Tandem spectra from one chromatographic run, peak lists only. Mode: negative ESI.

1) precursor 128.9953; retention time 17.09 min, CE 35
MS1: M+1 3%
128.995:100 58.992:87 68.994:71 85.028:12 57.033:4 85.064:3

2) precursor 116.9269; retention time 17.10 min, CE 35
116.927:100 60.992:25 99.924:20 73.028:14 72.968:8 74.992:3 59.012:2 99.007:2 57.033:1 51.025:1

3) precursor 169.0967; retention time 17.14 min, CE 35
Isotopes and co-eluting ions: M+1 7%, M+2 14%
169.097:100 71.012:9 94.992:8 142.123:7 66.021:7 114.016:6 50.998:5

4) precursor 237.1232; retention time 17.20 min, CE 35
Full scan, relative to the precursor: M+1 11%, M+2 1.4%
237.123:100 166.053:19 193.133:14 61.987:3 218.908:2 137.967:2 110.910:2 76.992:2

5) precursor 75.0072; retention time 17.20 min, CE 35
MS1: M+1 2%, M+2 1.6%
75.007:100 72.992:4 73.028:3 60.597:2 61.045:2 60.270:2 50.037:1

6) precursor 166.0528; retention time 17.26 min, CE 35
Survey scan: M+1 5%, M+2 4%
166.053:100 79.956:36 68.994:14 122.966:9 140.977:4 80.964:3 60.992:3 56.994:1 122.031:1

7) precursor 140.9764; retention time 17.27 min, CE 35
74.992:100 56.994:7 75.993:7 122.966:3

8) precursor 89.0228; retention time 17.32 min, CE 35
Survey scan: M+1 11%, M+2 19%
89.023:100 71.012:5 78.532:3 62.495:3 55.400:2 53.626:2 62.404:2

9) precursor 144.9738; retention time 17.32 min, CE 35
56.994:100 100.984:19 60.992:13 83.048:11 101.059:10 99.041:5 51.076:3

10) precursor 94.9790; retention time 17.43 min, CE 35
76.968:100 94.979:71

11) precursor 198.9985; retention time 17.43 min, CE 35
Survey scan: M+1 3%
128.995:100 68.994:26 58.992:20 146.986:15 154.958:10 180.955:3 129.033:2 78.958:2 130.991:2

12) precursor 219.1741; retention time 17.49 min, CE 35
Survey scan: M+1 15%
219.174:100 219.130:1 219.083:1 219.253:1 219.208:1 219.275:1

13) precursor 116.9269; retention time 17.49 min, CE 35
116.927:100 60.992:40 99.924:19 73.028:16 72.968:15 74.992:4 59.012:3 99.007:2 71.012:2 93.955:2 86.112:1 53.000:1

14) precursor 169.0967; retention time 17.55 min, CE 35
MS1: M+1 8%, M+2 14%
169.097:100 125.095:13 142.122:8 153.806:7 63.939:7 100.962:6 71.012:6

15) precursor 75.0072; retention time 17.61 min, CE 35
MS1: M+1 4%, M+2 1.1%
75.007:100 72.991:4 73.028:3 61.417:2 70.956:2 52.870:2 52.536:2

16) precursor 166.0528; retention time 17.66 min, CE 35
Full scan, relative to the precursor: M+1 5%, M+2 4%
166.053:100 79.956:34 68.994:15 122.966:12 140.976:8 60.992:4 80.964:3 56.994:1

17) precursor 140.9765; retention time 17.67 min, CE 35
74.992:100 75.993:8 56.994:8 60.992:4 122.966:3

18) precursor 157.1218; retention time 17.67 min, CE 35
90.970:100 157.122:54 113.060:4 74.992:4 134.972:3 133.017:2 78.957:2

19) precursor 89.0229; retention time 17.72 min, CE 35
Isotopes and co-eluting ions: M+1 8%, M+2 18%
89.023:100 71.012:4 59.012:4

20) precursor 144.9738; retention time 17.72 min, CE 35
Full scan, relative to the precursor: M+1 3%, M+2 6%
56.994:100 100.984:18 60.992:14 99.041:6 101.059:6 83.049:4

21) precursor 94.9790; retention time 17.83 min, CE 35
76.968:100 94.979:72

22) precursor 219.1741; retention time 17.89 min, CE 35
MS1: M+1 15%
219.174:100 219.138:1 219.265:1 219.095:1 219.132:1

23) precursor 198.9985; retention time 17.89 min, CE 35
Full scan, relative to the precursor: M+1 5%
128.995:100 68.994:27 58.992:23 146.986:14 154.958:4 78.957:2

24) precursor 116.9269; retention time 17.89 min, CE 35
116.927:100 60.992:32 99.924:18 72.968:13 73.028:11 74.992:2 59.012:1

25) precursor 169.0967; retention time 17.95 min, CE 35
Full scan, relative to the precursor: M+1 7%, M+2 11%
169.096:100 125.095:14 142.123:11 124.970:9 150.093:7

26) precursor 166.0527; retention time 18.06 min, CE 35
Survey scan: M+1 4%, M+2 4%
122.966:100 166.053:76 140.976:50 60.992:30 79.956:27 68.994:14 56.994:9 96.987:3 80.964:2

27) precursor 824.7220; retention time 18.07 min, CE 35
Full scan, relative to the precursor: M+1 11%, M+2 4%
612.793:100 506.827:39 400.868:32 486.882:32 462.327:32 549.590:32 727.839:31 776.779:30 377.321:29 173.943:28 105.977:26 71.953:25 178.231:22 100.880:22 58.994:19

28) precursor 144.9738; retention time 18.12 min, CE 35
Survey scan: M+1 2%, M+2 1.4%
56.994:100 100.984:18 60.992:15 99.041:4

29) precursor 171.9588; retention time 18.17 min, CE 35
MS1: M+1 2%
154.946:100 154.958:42 65.995:34 111.080:11

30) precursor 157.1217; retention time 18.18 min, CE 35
90.970:100 157.122:67 113.059:5 133.017:3 94.979:3 95.049:2 134.971:2

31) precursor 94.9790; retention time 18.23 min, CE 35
76.968:100 94.979:71

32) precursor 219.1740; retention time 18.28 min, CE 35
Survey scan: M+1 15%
219.174:100 219.219:1 219.093:1 219.140:1 219.268:1 219.246:1

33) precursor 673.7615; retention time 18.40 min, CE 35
348.033:100 206.949:84 465.370:81 170.120:78 488.163:75 311.976:73 166.052:73 90.069:68 178.919:67 188.938:64 79.096:62 72.052:61

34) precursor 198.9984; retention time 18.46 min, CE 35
128.995:100 68.994:28 58.992:23 146.986:15 60.992:5 78.957:3 130.991:2

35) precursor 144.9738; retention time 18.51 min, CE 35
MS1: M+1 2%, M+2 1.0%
56.994:100 100.984:20 60.992:14 99.041:3

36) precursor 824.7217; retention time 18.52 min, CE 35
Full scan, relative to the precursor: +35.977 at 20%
768.479:100 511.249:96 403.660:88 375.806:86 344.689:83 314.695:82 325.882:81 220.096:78 77.919:64

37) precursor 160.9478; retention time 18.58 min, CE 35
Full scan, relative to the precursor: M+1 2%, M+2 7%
60.992:100 72.968:65 116.958:15 120.971:5

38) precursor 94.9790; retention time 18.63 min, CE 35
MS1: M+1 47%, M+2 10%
76.968:100 94.979:67

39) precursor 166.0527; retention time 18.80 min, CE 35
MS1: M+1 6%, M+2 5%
166.053:100 122.966:47 79.956:39 68.994:28 140.976:27 60.992:14 56.994:6 80.964:3 122.031:1 59.984:1 96.987:1

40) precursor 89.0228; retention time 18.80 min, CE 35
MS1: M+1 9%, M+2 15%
89.023:100 73.010:5 71.012:5

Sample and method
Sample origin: Mus musculus
MS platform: Thermo Q Exactive Orbitrap
Sample: health: normal pregnancy (euglycemic); genotype: wild type dam; time: embryonic day 12; treatment: 13C-glucose infusion of dam for 3 hours; material: fetal brain
Dataset: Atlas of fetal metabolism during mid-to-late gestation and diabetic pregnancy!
